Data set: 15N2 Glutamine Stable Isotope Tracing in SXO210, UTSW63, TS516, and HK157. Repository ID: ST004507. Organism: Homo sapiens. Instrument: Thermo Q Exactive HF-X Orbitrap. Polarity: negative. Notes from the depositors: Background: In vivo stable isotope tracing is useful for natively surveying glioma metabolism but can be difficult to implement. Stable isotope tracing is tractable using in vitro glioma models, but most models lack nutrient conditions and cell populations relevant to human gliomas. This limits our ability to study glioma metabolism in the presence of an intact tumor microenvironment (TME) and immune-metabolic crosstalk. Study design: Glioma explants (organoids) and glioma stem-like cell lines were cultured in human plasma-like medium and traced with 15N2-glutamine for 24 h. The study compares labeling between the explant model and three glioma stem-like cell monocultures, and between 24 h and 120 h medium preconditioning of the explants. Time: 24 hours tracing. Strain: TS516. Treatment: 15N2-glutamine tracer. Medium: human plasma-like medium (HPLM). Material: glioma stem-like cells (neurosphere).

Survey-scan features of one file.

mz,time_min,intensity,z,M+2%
160.015,7.88,7.7e4,-,-
318.937,7.88,7.5e4,-,-
217.037,7.88,6.9e4,-,-
230.032,7.88,6.1e4,-,-
114.936,7.88,6.1e4,-,-
140.071,7.88,5.3e4,-,-
145.030,7.90,7.0e5,-,-
131.046,7.90,6.9e5,-,-
227.065,7.90,2.2e5,-,-
156.001,7.90,1.8e5,-,-
329.087,7.90,1.7e5,-,-
183.017,7.90,1.5e5,-,-
319.027,7.90,1.4e5,-,-
252.038,7.90,1.1e5,-,-
387.045,7.90,1.0e5,-,-
445.004,7.90,9.9e4,-,-
359.168,7.90,4.6e4,-,-
167.043,7.92,5.7e5,-,-
230.039,7.92,2.5e5,-,-
76.970,7.92,2.1e5,-,-
119.947,7.92,2.0e5,-,-
242.052,7.92,1.1e5,-,-
225.002,7.92,1.0e5,-,-
249.047,7.92,7.9e4,-,-
240.976,7.92,7.5e4,-,-
165.040,7.92,7.0e4,-,-
119.011,7.92,4.9e4,-,-
102.056,7.94,1.6e5,-,-
146.966,7.94,8.0e4,-,-
265.020,7.94,6.5e4,-,-
132.923,7.94,6.3e4,-,-
384.986,7.94,4.7e4,-,-
162.982,7.94,4.6e4,-,-
261.036,7.94,4.4e4,-,-
74.025,7.96,8.3e5,-,-
299.097,7.96,3.2e5,-,-
174.954,7.96,1.3e5,-,-
328.925,7.96,6.7e4,-,-
212.928,7.96,4.4e4,-,-
232.979,7.98,1.5e5,-,-
412.031,7.98,1.1e5,-,-
204.978,7.98,1.0e5,-,-
118.969,7.98,9.7e4,-,-
156.998,7.98,9.3e4,-,-
121.944,7.98,7.6e4,-,-
74.962,7.98,7.1e4,-,-
96.977,7.98,7.1e4,-,-
316.879,7.98,7.0e4,-,-
155.037,7.98,5.3e4,-,-
141.048,7.98,4.4e4,-,-
189.005,8.00,9.1e5,-,-
113.035,8.00,8.1e5,-,-
72.993,8.00,4.7e5,-,-
285.081,8.00,4.1e5,-,-
232.924,8.00,3.7e5,-,-
116.972,8.00,3.2e5,-,-
243.029,8.00,2.6e5,-,-
191.002,8.00,2.5e5,-,-
286.912,8.00,2.3e5,-,-
153.028,8.00,2.3e5,-,-
173.957,8.00,2.2e5,-,-
216.023,8.00,1.8e5,-,-
231.098,8.00,1.8e5,-,-
213.049,8.00,1.5e5,-,-
288.909,8.00,1.1e5,-,-
169.030,8.00,1.1e5,-,-
336.898,8.00,7.5e4,-,-
340.924,8.00,6.9e4,-,-
137.996,8.00,6.0e4,-,-
262.955,8.00,5.9e4,-,-
287.911,8.00,5.1e4,-,-
246.981,8.00,4.8e4,-,-
154.947,8.02,4.9e5,-,-
114.019,8.02,4.8e5,-,-
235.953,8.02,1.5e5,-,-
305.011,8.02,1.4e5,-,-
181.009,8.02,1.3e5,-,-
311.109,8.02,1.3e5,-,-
74.036,8.02,1.2e5,-,-
95.025,8.02,1.1e5,-,-
116.928,8.02,7.9e4,-,-
156.028,8.02,7.2e4,-,-
169.002,8.02,7.0e4,-,-
170.012,8.02,6.4e4,-,-
251.005,8.02,5.7e4,-,-
204.970,8.02,5.5e4,-,-
132.043,8.02,5.2e4,-,-
233.924,8.02,5.2e4,-,-
313.931,8.02,4.6e4,-,-
114.980,8.02,4.6e4,-,-
231.018,8.04,8.5e5,1,-
128.010,8.04,2.1e5,-,-
116.046,8.04,1.1e5,-,-
168.949,8.04,1.0e5,-,-
131.019,8.04,1.0e5,-,-
100.985,8.04,8.1e4,-,-
124.999,8.06,9.8e5,-,-
404.014,8.06,2.1e5,-,-
419.988,8.06,8.2e4,-,-
249.055,8.06,6.9e4,-,-
406.011,8.06,6.2e4,-,-
154.928,8.06,5.9e4,-,-
76.970,8.08,2.1e5,-,-
178.972,8.08,1.7e5,-,-
115.999,8.08,1.6e5,-,-
367.105,8.08,1.5e5,-,-
182.032,8.08,1.1e5,-,-
264.108,8.08,9.7e4,-,-
450.041,8.08,7.8e4,-,-
189.077,8.08,6.4e4,-,-
94.998,8.08,4.6e4,-,-
139.007,8.08,4.5e4,-,-
306.174,8.10,9.1e5,-,-
185.010,8.10,8.8e5,-,-
203.067,8.10,6.6e5,1,-
346.176,8.10,3.2e5,-,-
368.037,8.10,2.8e5,-,-
220.032,8.10,1.8e5,-,-
257.090,8.10,1.1e5,-,-
406.022,8.10,1.1e5,-,-
466.014,8.10,1.0e5,-,-
204.988,8.10,8.8e4,-,-
170.997,8.10,7.3e4,-,-
103.040,8.10,6.5e4,-,-
241.012,8.10,6.5e4,-,-
111.009,8.10,5.6e4,-,-
397.114,8.10,5.3e4,-,-
110.025,8.10,5.2e4,-,-
246.020,8.10,4.5e4,-,-
122.985,8.12,7.4e5,-,-
244.059,8.12,6.1e5,-,-
154.026,8.12,5.8e5,-,-
529.121,8.12,5.1e5,-,-
218.035,8.12,4.5e5,-,-
305.044,8.12,2.7e5,-,-
181.015,8.12,2.4e5,-,-
152.012,8.12,1.9e5,-,-
306.057,8.12,1.7e5,-,-
425.146,8.12,1.6e5,-,-
306.097,8.12,1.4e5,-,-
379.136,8.12,1.3e5,-,-
179.046,8.12,1.1e5,-,-
228.064,8.12,9.8e4,-,-
275.088,8.12,7.3e4,-,-
347.053,8.13,6.0e5,-,-
228.099,8.13,3.7e5,-,-
323.038,8.13,2.1e5,-,-
72.009,8.13,1.7e5,-,-
260.088,8.13,1.7e5,-,-
143.071,8.13,1.5e5,-,-
511.124,8.13,1.3e5,-,-
95.962,8.13,1.2e5,-,-
384.011,8.13,1.2e5,-,-
122.033,8.13,1.1e5,-,-
158.970,8.13,9.5e4,-,-
836.205,8.13,8.3e4,-,-
86.516,8.13,7.3e4,-,-
527.098,8.13,6.1e4,-,-
159.077,8.13,6.0e4,-,-
121.004,8.13,4.8e4,-,-
119.011,8.13,4.7e4,-,-
288.066,8.15,8.4e5,-,-
138.982,8.15,6.2e5,-,-
254.078,8.15,5.3e5,1,-
664.117,8.15,4.1e5,1,-
210.088,8.15,4.0e5,-,-
291.083,8.15,3.9e5,-,-
693.119,8.15,3.5e5,1,-
76.520,8.15,2.9e5,-,-
424.033,8.15,2.6e5,-,-
160.007,8.15,2.3e5,-,-
143.046,8.15,2.2e5,-,-
95.976,8.15,2.0e5,-,-
134.047,8.15,2.0e5,-,-
489.142,8.15,1.9e5,-,-
76.521,8.15,1.8e5,-,-
177.034,8.15,1.6e5,-,-
444.033,8.15,1.4e5,-,-
403.060,8.15,1.1e5,-,-
284.098,8.15,9.3e4,-,-
242.151,8.15,9.0e4,-,-
184.109,8.15,7.7e4,-,-
86.515,8.15,7.7e4,-,-
304.061,8.15,7.2e4,-,-
731.075,8.15,6.4e4,-,-
300.893,8.15,6.3e4,-,-
195.051,8.17,8.4e5,-,-
653.139,8.17,7.9e5,1,-
102.056,8.17,7.0e5,-,-
428.059,8.17,4.0e5,-,-
675.121,8.17,3.5e5,1,-
224.852,8.17,2.3e5,-,-
299.025,8.17,1.4e5,-,-
521.132,8.17,1.3e5,-,-
366.014,8.17,1.2e5,-,-
715.101,8.17,1.2e5,-,-
309.069,8.17,8.2e4,-,-
273.086,8.17,7.8e4,-,-
346.020,8.17,7.5e4,-,-
613.160,8.17,7.5e4,-,-
346.091,8.17,6.2e4,-,-
212.075,8.17,4.8e4,-,-
137.003,8.17,4.7e4,-,-
635.142,8.19,2.2e5,-,-
691.095,8.19,1.7e5,-,-
697.103,8.19,1.3e5,-,-
350.040,8.19,1.2e5,-,-
657.124,8.19,1.1e5,-,-
185.056,8.19,7.8e4,-,-
651.116,8.19,7.2e4,-,-
156.005,8.19,7.2e4,-,-
141.067,8.19,6.6e4,-,-
299.965,8.21,1.0e5,-,-
673.098,8.21,9.0e4,-,-
713.077,8.21,6.1e4,-,-
515.091,8.23,3.8e5,-,-
224.854,8.23,2.3e5,-,-
307.033,8.23,1.6e5,-,-
159.066,8.23,1.6e5,-,-
385.112,8.23,6.9e4,-,-
89.026,8.23,6.8e4,-,-
261.036,8.23,6.0e4,-,-
137.035,8.23,5.4e4,-,-
89.043,8.23,5.3e4,-,-
497.093,8.25,3.1e5,-,-
513.067,8.25,2.9e5,-,-
535.049,8.25,2.8e5,-,-
250.019,8.25,2.2e5,-,-
537.073,8.25,2.1e5,-,-
129.019,8.25,2.0e5,-,-
531.065,8.25,1.8e5,-,-
343.123,8.25,1.4e5,-,-
553.047,8.25,1.4e5,-,-
329.112,8.25,1.3e5,-,-
240.062,8.25,1.1e5,-,-
320.011,8.25,1.0e5,-,-
153.998,8.25,9.1e4,-,-
321.141,8.25,8.6e4,-,-
529.041,8.25,8.4e4,-,-
126.019,8.25,8.1e4,-,-
243.098,8.25,6.6e4,-,-
392.991,8.25,6.5e4,-,-
167.021,8.25,6.3e4,-,-
145.803,8.25,6.3e4,-,-
117.055,8.25,5.8e4,-,-
129.032,8.25,5.6e4,-,-
77.633,8.25,4.8e4,-,-
519.075,8.27,1.7e5,-,-
265.148,8.27,1.6e5,-,-
307.114,8.27,1.3e5,-,-
206.001,8.27,1.0e5,-,-
219.978,8.27,9.8e4,-,-
300.891,8.27,9.0e4,-,-
321.037,8.27,8.6e4,-,-
343.091,8.27,7.8e4,-,-
85.004,8.27,5.3e4,-,-
137.024,8.27,5.0e4,-,-
184.001,8.29,5.3e5,-,-
369.010,8.29,3.2e5,-,-
204.004,8.29,2.9e5,-,-
228.049,8.29,2.9e5,-,-
544.054,8.29,2.6e5,-,-
327.997,8.29,1.4e5,-,-
219.062,8.29,8.8e4,-,-
230.032,8.29,6.1e4,-,-
77.588,8.29,5.6e4,-,-
193.035,8.29,5.6e4,-,-
261.966,8.29,5.4e4,-,-
187.097,8.29,4.9e4,-,-
359.045,8.31,6.8e5,1,-
390.993,8.31,5.2e5,-,-
98.025,8.31,2.0e5,-,-
231.023,8.31,1.9e5,-,-
560.028,8.31,1.7e5,-,-
406.967,8.31,1.3e5,-,-
176.010,8.31,1.2e5,-,-
488.162,8.31,1.2e5,-,-
528.079,8.31,9.9e4,-,-
244.023,8.31,8.6e4,-,-
175.061,8.31,7.1e4,-,-
249.023,8.31,6.9e4,-,-
139.999,8.31,6.5e4,-,-
139.007,8.31,6.2e4,-,-
213.005,8.32,7.4e5,1,-
329.096,8.32,2.8e5,-,-
266.005,8.32,2.2e5,-,-
250.031,8.32,2.1e5,-,-
480.183,8.32,1.7e5,-,-
100.040,8.32,1.7e5,-,-
241.960,8.32,1.3e5,-,-
225.986,8.32,9.6e4,-,-
157.062,8.32,8.5e4,-,-
361.136,8.32,6.9e4,-,-
115.015,8.32,5.7e4,-,-
295.093,8.32,5.5e4,-,-
301.065,8.34,9.7e5,1,-
142.051,8.34,3.4e5,-,-
389.034,8.34,2.3e5,-,-
367.052,8.34,2.3e5,-,-
351.078,8.34,2.0e5,-,-
317.039,8.34,1.9e5,-,-
334.125,8.34,1.2e5,-,-
405.008,8.34,9.8e4,-,-
132.923,8.34,9.2e4,-,-
366.014,8.34,7.1e4,-,-
169.056,8.34,5.8e4,-,-
182.043,8.36,7.0e5,-,-
115.003,8.36,6.1e5,-,-
116.071,8.36,2.6e5,-,-
198.017,8.36,2.5e5,-,-
339.021,8.36,1.4e5,-,-
323.047,8.36,1.3e5,-,-
345.029,8.36,1.2e5,-,-
376.977,8.36,1.2e5,-,-
280.020,8.36,8.8e4,-,-
264.046,8.36,7.9e4,-,-
384.834,8.36,5.3e4,-,-
272.054,8.38,7.7e4,-,-
501.075,8.38,7.7e4,-,-
521.033,8.38,7.4e4,-,-
499.051,8.38,6.1e4,-,-
256.991,8.38,4.4e4,-,-
202.072,8.40,7.6e5,1,-
169.986,8.40,3.7e5,-,-
133.027,8.40,2.2e5,-,-
189.989,8.40,1.8e5,-,-
236.004,8.40,1.7e5,-,-
539.963,8.40,6.7e4,-,-
119.010,8.40,5.1e4,-,-
547.121,8.40,4.4e4,-,-
116.025,8.40,4.4e4,-,-
115.003,8.42,9.9e5,-,-
303.023,8.42,7.3e5,1,-
114.019,8.42,5.5e5,-,-
346.987,8.42,5.3e5,1,-
309.031,8.42,4.4e5,-,-
331.013,8.42,3.5e5,-,-
291.083,8.42,3.1e5,-,-
362.961,8.42,2.8e5,-,-
325.005,8.42,2.8e5,-,-
217.007,8.42,2.1e5,1,-
88.055,8.42,1.3e5,-,-
95.980,8.42,9.7e4,-,-
305.995,8.42,7.2e4,-,-
483.078,8.42,7.1e4,-,-
340.979,8.42,7.0e4,-,-
127.999,8.42,6.1e4,-,-
96.977,8.42,5.2e4,-,-
333.992,8.42,5.0e4,-,-
253.987,8.42,4.7e4,-,-
251.989,8.44,3.9e5,-,-
236.015,8.44,3.9e5,-,-
428.026,8.44,3.1e5,-,-
194.905,8.44,2.0e5,-,-
214.033,8.44,1.6e5,-,-
522.005,8.44,1.1e5,-,-
227.944,8.44,1.1e5,-,-
88.025,8.44,9.8e4,-,-
267.963,8.44,9.7e4,-,-
500.023,8.44,9.1e4,-,-
211.971,8.44,8.9e4,-,-
148.999,8.44,8.6e4,-,-
484.049,8.44,8.2e4,-,-
506.031,8.44,7.9e4,-,-
487.100,8.44,7.8e4,-,-
276.007,8.44,6.3e4,-,-
462.068,8.44,5.9e4,-,-
395.930,8.44,5.8e4,-,-
191.986,8.44,5.8e4,-,-
205.962,8.44,4.7e4,-,-
383.973,8.44,4.6e4,-,-
429.058,8.46,2.8e5,1,-
291.981,8.46,8.2e4,-,-
543.987,8.46,8.0e4,-,-
114.980,8.46,7.5e4,-,-
165.014,8.46,5.4e4,-,-
164.011,8.48,6.4e5,2,-
220.000,8.48,8.8e4,-,-
229.083,8.48,8.6e4,-,-
173.045,8.48,8.5e4,-,-
257.078,8.48,5.9e4,-,-
272.883,8.48,4.6e4,-,-
351.012,8.50,5.5e5,1,-
218.067,8.50,5.4e5,1,-
366.986,8.50,2.6e5,-,-
274.104,8.50,2.4e5,-,-
280.103,8.50,1.3e5,-,-
336.898,8.50,1.2e5,-,-
433.015,8.50,9.8e4,-,-
174.954,8.50,8.9e4,-,-
124.007,8.50,6.6e4,-,-
116.959,8.50,6.2e4,-,-
118.969,8.50,6.1e4,-,-
333.023,8.50,5.9e4,-,-
144.975,8.50,5.6e4,-,-
333.971,8.50,5.5e4,-,-
275.088,8.50,4.9e4,-,-
339.927,8.50,4.5e4,-,-
208.934,8.52,7.4e5,-,-
210.931,8.52,2.7e5,-,-
